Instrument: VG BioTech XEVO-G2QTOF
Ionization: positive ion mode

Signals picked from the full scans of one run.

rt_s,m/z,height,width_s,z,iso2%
216,530.251,1.8e2,5,-,-
216,219.173,1.3e2,3,-,-
217,143.038,1.8e2,8,-,-
217,522.185,1.2e2,2,-,-
217,531.112,4.2e2,4,-,-
217,209.118,2.9e2,4,-,-
217,438.160,2.6e2,4,-,-
217,351.107,2.0e2,4,-,-
217,781.235,1.3e2,3,-,-
218,250.105,2.8e2,3,-,-
218,186.955,3.1e2,9,-,-
218,265.152,1.3e2,6,-,-
219,169.049,2.3e2,3,-,-
219,217.156,2.3e2,2,-,-
219,186.958,1.9e2,4,-,-
219,169.121,1.8e2,3,-,-
219,154.987,1.6e2,5,-,-
219,634.215,1.3e2,3,-,-
219,111.019,4.1e2,8,-,-
219,155.110,2.7e2,5,-,-
219,606.270,2.6e2,8,-,-
219,633.214,1.7e2,5,-,-
219,896.377,1.6e2,3,-,-
219,102.012,1.4e2,7,-,-
219,652.258,1.3e2,3,-,-
219,648.213,3.6e2,2,-,-
219,293.103,1.9e2,2,-,-
219,625.301,1.8e2,8,-,-
219,250.133,1.8e2,4,-,-
219,127.075,1.8e2,3,-,-
219,137.095,1.7e2,4,-,-
219,199.989,1.7e2,6,-,-
219,606.288,1.4e2,7,-,-
219,183.098,1.4e2,2,-,-
219,151.074,1.4e2,5,-,-
219,167.106,1.3e2,5,-,-
219,637.267,1.3e2,7,-,-
220,169.975,2.7e2,5,-,-
220,500.252,1.4e2,4,-,-
220,235.175,4.6e2,5,-,-
220,280.119,2.9e2,4,-,-
220,496.198,1.8e2,6,-,-
220,143.041,1.6e2,6,-,-
220,499.249,1.5e2,6,-,-
222,502.262,3.0e2,5,-,-
222,248.116,2.6e2,4,-,-
222,183.138,1.9e2,4,-,-
222,369.115,3.5e2,4,-,-
222,123.116,1.5e2,4,-,-
222,652.245,2.4e2,4,-,-
222,484.184,2.1e2,6,-,-
222,363.158,1.7e2,3,-,-
222,425.158,1.7e2,8,-,-
222,164.036,1.2e2,3,-,-
223,434.200,2.4e2,3,-,-
223,689.499,2.0e2,7,-,-
223,576.279,1.7e2,4,-,-
223,207.137,4.2e2,5,-,-
224,519.194,3.0e2,4,-,-
224,625.279,2.7e2,3,-,-
224,484.206,2.3e2,9,-,-
224,171.992,2.1e2,5,-,-
224,356.188,2.0e2,3,-,-
224,250.136,1.9e2,3,-,-
224,455.139,1.5e2,4,-,-
224,363.145,1.4e2,6,-,-
224,635.316,1.2e2,2,-,-
224,169.122,1.2e2,4,-,-
224,630.205,4.7e2,3,-,-
224,588.261,4.4e2,9,-,-
224,227.131,2.9e2,5,-,-
224,665.204,2.7e2,4,-,-
224,191.107,1.9e2,4,-,-
224,375.156,1.9e2,2,-,-
224,202.948,1.8e2,3,-,-
224,212.093,1.8e2,6,-,-
225,227.128,4.5e2,2,-,-
225,249.124,2.3e2,9,-,-
225,181.121,2.1e2,2,-,-
225,209.119,4.1e2,4,-,-
225,217.161,2.4e2,9,-,-
225,317.065,1.4e2,3,-,-
225,648.201,1.2e2,4,-,-
225,618.240,3.0e2,4,-,-
225,611.169,2.5e2,4,-,-
225,706.245,1.5e2,9,-,-
225,316.060,1.4e2,4,-,-
225,185.117,1.3e2,4,-,-
226,223.061,4.2e2,5,-,-
226,617.236,3.9e2,7,-,-
226,423.152,3.2e2,4,-,-
226,622.254,3.1e2,6,-,-
226,197.116,2.7e2,12,-,-
226,887.342,2.6e2,6,-,-
226,398.175,1.8e2,15,-,-
226,1030.437,1.7e2,4,-,-
226,637.261,1.6e2,6,-,-
226,121.066,1.4e2,7,-,-
227,217.073,4.9e2,6,-,-
227,215.127,4.8e2,3,-,-
